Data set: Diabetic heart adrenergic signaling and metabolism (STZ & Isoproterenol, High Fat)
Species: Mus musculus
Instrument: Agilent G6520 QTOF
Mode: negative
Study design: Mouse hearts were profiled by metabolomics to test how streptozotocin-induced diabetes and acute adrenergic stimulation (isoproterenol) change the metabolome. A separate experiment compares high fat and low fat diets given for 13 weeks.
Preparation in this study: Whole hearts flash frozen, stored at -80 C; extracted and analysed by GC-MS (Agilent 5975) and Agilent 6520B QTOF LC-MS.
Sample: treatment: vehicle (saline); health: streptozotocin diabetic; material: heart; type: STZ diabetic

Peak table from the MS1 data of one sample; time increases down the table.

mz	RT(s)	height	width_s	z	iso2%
333.103	918	1.4e3	16	-	-
272.043	919	1.9e3	8	-	-
345.074	919	1.2e3	40	-	-
170.996	919	9.6e2	11	-	-
289.100	920	3.4e3	10	-	-
470.236	920	1.3e3	72	-	-
327.050	921	1.1e3	13	-	-
278.832	921	8.6e2	16	-	-
482.990	922	2.3e3	12	-	-
134.886	922	1.5e3	64	-	-
467.015	922	1.3e3	14	-	-
515.261	923	1.0e3	33	-	-
503.258	923	9.9e2	5	-	-
425.055	924	1.0e3	12	-	-
388.109	925	1.1e3	26	-	-
409.082	926	8.5e2	10	-	-
434.278	926	8.3e2	45	-	-
488.261	926	8.2e2	13	-	-
461.254	927	1.4e3	37	-	-
449.269	927	9.5e2	28	-	-
447.253	928	9.2e2	30	-	-
529.269	928	8.5e2	8	-	-
256.223	930	8.9e2	148	-	-
501.243	932	9.5e2	59	-	-
249.021	933	1.1e3	24	-	-
515.264	934	1.2e3	34	-	-
345.019	935	1.4e3	17	-	-
288.049	935	1.1e3	24	-	-
403.962	935	8.6e2	26	-	-
388.116	936	1.2e3	31	-	-
145.052	936	1.0e3	113	-	-
381.970	937	1.7e3	25	-	-
365.999	937	1.5e3	30	-	-
198.943	937	1.2e3	91	-	-
444.218	937	9.4e2	21	-	-
228.087	937	9.4e2	21	-	-
470.233	938	1.4e3	13	-	-
401.973	938	1.1e3	25	-	-
345.068	939	1.6e3	13	-	-
254.063	939	1.0e3	13	-	-
447.251	939	8.8e2	19	-	-
327.010	939	8.3e2	21	-	-
346.017	940	1.3e3	31	-	-
513.274	940	1.2e3	89	-	-
143.037	941	1.7e3	22	-	-
329.050	941	1.3e3	8	-	-
258.908	941	1.3e3	59	-	-
503.252	941	1.0e3	89	-	-
288.053	942	1.3e3	17	-	-
96.963	942	1.3e3	22	-	-
78.953	942	9.2e2	16	-	-
487.262	943	2.7e3	95	1	-
182.048	943	2.2e3	18	-	-
247.029	943	1.9e3	51	-	-
529.265	943	9.1e2	36	-	-
168.032	944	2.9e3	21	-	-
347.074	944	8.4e2	16	-	-
122.967	945	1.4e3	12	-	-
242.067	945	1.2e3	21	-	-
134.887	946	1.3e3	133	-	-
461.251	947	1.3e3	47	-	-
210.913	947	9.5e2	16	-	-
249.019	947	8.2e2	13	-	-
472.232	948	1.1e3	41	-	-
329.057	948	1.0e3	19	-	-
255.062	949	1.4e3	21	-	-
385.095	951	8.9e2	13	-	-
274.040	954	1.8e3	76	-	-
325.009	954	1.7e3	54	-	-
463.253	954	8.8e2	26	-	-
347.074	954	8.3e2	9	-	-
116.949	955	1.1e3	14	-	-
470.238	959	1.3e3	89	1	-
248.959	959	9.5e2	54	-	-
258.906	961	1.4e3	8	-	-
515.271	962	9.1e2	8	-	-
174.947	963	8.4e2	7	-	-
447.252	963	8.1e2	6	-	-
116.951	965	1.3e3	24	-	-
714.137	966	1.3e3	12	1	-
156.931	967	8.6e2	29	-	-
513.270	967	8.5e2	10	-	-
194.899	967	8.2e2	12	-	-
122.963	970	1.2e3	17	-	-
197.956	973	1.2e3	9	-	-
78.953	974	3.0e3	13	-	-
325.011	974	1.7e3	13	-	-
177.957	974	1.1e3	15	-	-
515.264	974	9.2e2	33	-	-
161.985	976	1.1e3	13	-	-
249.024	977	1.2e3	22	-	-
210.916	977	1.1e3	36	-	-
603.937	979	1.5e3	424	-	-
444.219	979	9.1e2	26	-	-
247.029	980	2.0e3	75	-	-
194.899	980	1.1e3	8	-	-
489.256	985	1.8e3	155	-	-
339.019	986	8.2e2	72	-	-
116.949	989	1.1e3	9	-	-
325.012	990	1.6e3	9	-	-
807.961	993	2.3e3	586	-	-
272.074	993	9.1e2	9	-	-
345.074	994	1.6e3	46	-	-
487.262	996	2.4e3	144	-	-
714.140	998	1.7e3	14	1	-
282.238	999	8.1e2	77	-	-
162.830	1001	8.5e2	13	-	-
196.893	1002	9.0e2	25	-	-
513.275	1003	9.8e2	57	-	-
472.229	1003	8.9e2	74	-	-
470.234	1004	1.0e3	7	-	-
292.878	1004	9.9e2	35	-	-
116.952	1005	1.5e3	15	-	-
327.009	1006	9.8e2	37	-	-
1112.950	1007	1.0e3	101	-	-
447.255	1008	1.0e3	59	-	-
489.262	1009	1.3e3	13	-	-
488.267	1009	8.5e2	13	-	-
325.010	1012	1.7e3	36	-	-
828.961	1013	1.4e3	402	-	-
581.342	1019	8.4e2	43	-	-
345.073	1020	1.3e3	63	-	-
327.006	1021	8.6e2	24	-	-
1112.945	1022	8.9e2	39	-	-
433.277	1025	3.0e3	268	1	-
280.222	1026	1.0e3	51	-	-
116.948	1027	1.5e3	122	-	-
247.029	1030	1.7e3	54	-	-
959.942	1031	1.2e3	81	-	-
435.266	1031	8.2e2	51	-	-
156.934	1033	1.0e3	87	-	-
390.238	1038	8.5e2	10	-	-
196.894	1039	1.0e3	31	-	-
503.256	1039	9.0e2	30	-	-
328.039	1039	8.4e2	10	-	-
274.040	1040	9.5e2	8	-	-
447.254	1041	1.1e3	131	-	-
174.944	1043	1.1e3	24	-	-
196.892	1043	1.1e3	15	-	-
325.007	1045	1.7e3	31	-	-
390.235	1046	8.7e2	13	-	-
122.960	1051	1.5e3	96	-	-
159.005	1052	8.2e2	22	-	-
194.898	1059	1.4e3	78	-	-
274.038	1059	1.1e3	78	-	-
408.265	1061	8.3e2	32	-	-
272.870	1063	8.8e2	31	-	-
325.010	1064	1.4e3	10	-	-
174.946	1064	1.1e3	24	-	-
174.977	1064	8.9e2	7	-	-
435.268	1065	8.1e2	15	-	-
196.894	1067	1.3e3	36	-	-
503.253	1067	9.3e2	19	-	-
249.020	1071	8.3e2	54	-	-
463.250	1072	1.1e3	55	-	-
959.939	1072	8.8e2	98	-	-
201.013	1072	8.2e2	23	-	-
407.262	1073	2.8e3	247	-	-
203.055	1074	8.5e2	18	-	-
449.272	1075	1.3e3	76	-	-
416.251	1075	8.4e2	33	-	-
489.256	1076	1.4e3	32	-	-
310.886	1079	1.6e3	65	1	-
449.268	1080	1.2e3	9	-	-
217.077	1080	1.1e3	7	-	-
280.222	1080	9.0e2	35	-	-
408.262	1081	8.3e2	11	-	-
173.947	1083	1.2e3	103	-	-
293.876	1084	8.2e2	45	-	-
229.071	1085	2.7e3	44	-	-
233.912	1086	3.6e3	107	-	-
156.935	1087	1.1e3	27	-	-
435.261	1088	8.1e2	31	-	-
325.008	1089	1.5e3	44	-	-
345.075	1089	9.4e2	45	-	-
214.903	1090	1.7e3	109	-	-
239.021	1090	1.2e3	15	-	-
134.886	1091	9.3e2	16	-	-
463.018	1092	9.9e2	11	-	-
408.264	1092	8.2e2	39	-	-
635.302	1092	8.1e2	4	-	-
231.085	1093	1.1e3	29	-	-
447.041	1094	1.8e3	9	1	-
194.898	1094	1.6e3	30	-	-
292.877	1095	2.7e3	82	-	-
252.042	1095	1.7e3	8	-	-
503.256	1096	9.3e2	40	-	-
581.339	1096	8.3e2	15	-	-
461.252	1097	1.9e3	76	-	-
607.259	1097	1.7e3	27	1	-
253.036	1098	3.4e3	20	-	-
287.897	1098	1.5e3	79	-	-
352.066	1099	2.1e3	9	-	-
268.887	1099	1.1e3	33	-	-
320.061	1100	2.4e3	19	-	-
489.260	1100	1.3e3	23	-	-
307.066	1100	1.1e3	37	-	-
635.303	1100	9.2e2	7	-	-
204.901	1100	8.9e2	27	-	-
316.083	1100	8.1e2	10	-	-
281.031	1101	1.8e3	9	-	-
177.024	1101	1.5e3	21	-	-
340.042	1101	1.3e3	24	-	-
390.238	1103	9.8e2	87	-	-
356.016	1106	1.1e3	15	-	-
434.277	1106	1.0e3	52	-	-
210.919	1106	2.4e3	97	-	-
364.873	1107	1.4e3	85	-	-
263.098	1107	9.5e2	9	-	-
136.928	1109	2.4e3	148	-	-
196.893	1109	1.4e3	36	-	-
579.227	1109	1.1e3	20	-	-
134.883	1109	1.0e3	16	-	-
357.085	1110	8.9e2	5	-	-
377.118	1112	1.3e3	5	-	-
234.910	1113	2.9e3	119	-	-
310.887	1113	1.7e3	32	-	-
232.069	1114	1.2e3	7	-	-
309.088	1114	9.9e2	14	-	-
245.990	1114	9.8e2	8	-	-
434.279	1114	9.6e2	46	-	-
245.070	1115	1.6e3	6	-	-
227.055	1115	1.2e3	10	-	-
233.061	1115	1.0e3	8	-	-
156.938	1115	9.2e2	7	-	-
247.028	1115	9.0e2	8	-	-
1112.941	1115	8.2e2	10	-	-
231.053	1116	3.1e3	11	-	-
393.118	1116	1.2e3	9	-	-
256.221	1116	1.0e3	18	-	-
257.911	1116	9.2e2	38	-	-
288.895	1117	3.4e3	99	-	-
449.271	1117	1.1e3	54	-	-
261.060	1118	2.1e3	5	-	-
144.057	1118	1.1e3	9	-	-
463.247	1118	9.9e2	40	-	-
434.276	1118	9.1e2	6	-	-
189.045	1119	2.0e3	16	-	-
145.050	1119	8.6e2	28	-	-
280.222	1120	9.4e2	28	-	-
156.934	1120	8.5e2	21	-	-
71.009	1121	2.4e3	9	-	-
322.030	1121	1.3e3	11	-	-
218.055	1122	2.5e3	9	-	-
174.946	1122	1.1e3	27	-	-
205.058	1123	1.1e3	14	-	-
114.012	1124	1.9e3	10	-	-
88.034	1124	1.9e3	6	-	-
156.021	1124	1.5e3	8	-	-
112.040	1125	1.1e3	12	-	-
629.100	1126	2.6e3	9	1	-
644.004	1127	3.1e3	9	-	-
938.967	1128	9.3e2	103	-	-
161.036	1129	2.2e3	9	-	-
145.043	1130	2.1e3	8	-	-
177.030	1130	2.0e3	7	-	-
250.990	1130	1.9e3	6	-	-
126.047	1130	1.8e3	8	-	-
328.967	1130	1.5e3	5	-	-
302.520	1130	8.9e2	9	-	-
82.060	1131	3.3e3	7	-	-
536.046	1131	2.3e3	8	-	-
103.033	1131	1.7e3	6	-	-
173.071	1132	1.5e3	9	-	-
400.083	1132	1.0e3	8	-	-
558.036	1132	9.6e2	6	-	-
413.097	1133	1.1e3	8	-	-
288.026	1134	1.5e3	6	-	-
187.086	1135	4.6e3	8	1	-
134.885	1135	9.6e2	28	-	-
237.978	1136	1.6e3	25	-	-
158.004	1136	1.1e3	11	-	-
154.985	1137	4.0e3	14	-	-
136.976	1137	2.2e3	15	-	-
565.025	1137	1.7e3	11	-	-
542.049	1137	1.2e3	11	-	-
138.981	1137	1.2e3	8	-	-
240.989	1137	8.7e2	10	-	-
278.024	1138	3.2e3	9	-	-
386.952	1138	2.4e3	10	1	25
157.002	1138	1.7e3	10	-	-
348.010	1138	1.1e3	8	-	-
190.962	1138	8.9e2	14	-	-
280.220	1138	8.3e2	8	-	-
278.022	1139	3.0e3	6	-	-
174.961	1139	2.0e3	13	-	-
304.977	1139	1.3e3	6	-	-
572.055	1139	9.0e2	13	-	-
159.001	1140	4.3e3	11	-	-
170.959	1140	1.8e3	14	-	-
283.249	1140	1.6e3	80	-	-
72.988	1140	1.3e3	14	-	-
238.978	1140	1.2e3	14	-	-
316.950	1142	1.1e3	17	-	-
74.019	1143	1.1e3	15	-	-
489.260	1145	9.0e2	15	-	-
285.035	1146	1.4e3	20	-	-
235.979	1147	3.2e3	25	-	-
136.929	1147	1.6e3	23	-	-
449.272	1148	1.1e3	10	-	-
598.010	1150	1.6e3	7	-	-
240.990	1150	9.0e2	13	-	-
417.050	1150	8.4e2	12	-	-
395.070	1151	4.6e3	12	1	-
582.038	1151	3.0e3	9	1	-
261.022	1151	2.4e3	10	-	-
146.037	1151	1.4e3	5	-	-
286.898	1151	1.3e3	8	-	-
233.911	1151	9.8e2	7	-	-
132.021	1151	8.6e2	9	-	-
338.050	1152	3.3e3	8	-	-
313.955	1152	2.5e3	23	-	-
392.928	1152	2.5e3	5	1	-
261.025	1152	2.1e3	7	-	-
315.951	1152	2.0e3	26	-	-
307.061	1152	9.1e2	14	-	-
286.954	1153	2.1e3	7	-	-
354.042	1153	1.0e3	7	-	-
270.953	1154	4.4e3	5	1	-
306.975	1154	3.8e3	6	-	-
457.051	1154	1.8e3	7	-	-
618.063	1154	1.3e3	12	-	-
243.022	1154	1.0e3	7	-	-
247.040	1154	8.7e2	9	-	-
332.964	1154	8.5e2	4	-	-
422.989	1155	3.1e3	7	-	-
438.963	1155	1.6e3	5	-	-
312.998	1155	1.3e3	10	-	-
433.028	1155	8.6e2	14	-	-
168.974	1155	8.3e2	5	-	-
686.116	1155	8.2e2	9	1	-
424.954	1156	3.7e3	6	-	-
371.000	1156	3.2e3	8	1	-
587.084	1156	1.4e3	14	-	-
444.926	1156	1.2e3	11	-	-
410.946	1156	9.1e2	9	-	-
300.034	1157	2.7e3	11	-	-
305.024	1157	1.9e3	6	-	-
152.985	1157	1.3e3	14	-	-
478.070	1157	1.0e3	10	-	-
824.118	1157	9.2e2	7	-	-
252.943	1157	9.2e2	12	-	-
244.927	1157	8.7e2	10	-	-
552.967	1157	8.5e2	7	-	-
208.948	1158	3.7e3	9	-	-
380.958	1158	3.3e3	8	-	-
230.949	1158	2.3e3	10	-	-
334.934	1158	2.0e3	16	-	-
426.916	1158	1.9e3	8	-	-
536.998	1158	1.8e3	9	-	-
978.111	1158	1.3e3	10	1	-
256.957	1158	1.1e3	10	-	-
408.986	1158	8.9e2	11	-	-
244.923	1158	8.7e2	9	-	-
529.081	1159	4.5e3	11	1	16
391.556	1159	2.4e3	13	-	-
290.929	1159	2.4e3	13	1	-
405.922	1159	9.2e2	11	-	-
482.900	1159	9.0e2	5	-	-
274.969	1160	1.6e3	11	-	-
386.914	1161	3.6e3	6	1	20
807.092	1161	2.1e3	8	-	-
305.028	1161	1.4e3	8	-	-
252.992	1161	1.1e3	10	-	-
437.040	1162	4.0e3	8	-	-
452.999	1162	3.8e3	9	-	-
404.922	1162	3.7e3	13	-	-
822.075	1162	1.5e3	14	-	-
468.972	1162	1.5e3	6	-	-
392.056	1162	1.2e3	9	-	-
464.888	1162	1.2e3	8	-	-
264.026	1162	1.0e3	11	-	-
129.012	1163	1.8e3	9	-	-
454.968	1163	1.2e3	9	-	-
156.935	1163	8.2e2	9	-	-
554.092	1164	3.4e3	7	-	-
111.001	1164	2.0e3	8	-	-
303.035	1164	1.9e3	8	-	-
792.109	1164	8.1e2	15	-	-
481.027	1165	3.8e3	9	1	-
525.050	1165	2.8e3	6	-	-
340.993	1165	1.9e3	9	-	-
495.040	1165	1.4e3	8	-	-
549.034	1165	1.3e3	4	-	-
617.093	1165	1.3e3	11	1	-
190.961	1165	9.3e2	12	-	-
286.956	1166	2.2e3	8	-	-
617.098	1166	1.5e3	9	-	-
642.106	1166	1.1e3	6	-	-
280.993	1166	8.8e2	9	-	-
511.002	1167	4.4e3	8	1	-
541.013	1167	4.1e3	9	1	-
270.954	1167	3.9e3	6	-	-
435.048	1167	2.8e3	21	1	-
392.933	1167	2.1e3	12	-	-
556.983	1167	2.1e3	6	-	-
462.925	1167	1.5e3	10	-	-
492.936	1167	1.3e3	16	-	-
391.048	1167	1.2e3	9	-	-
771.025	1167	9.0e2	6	-	-
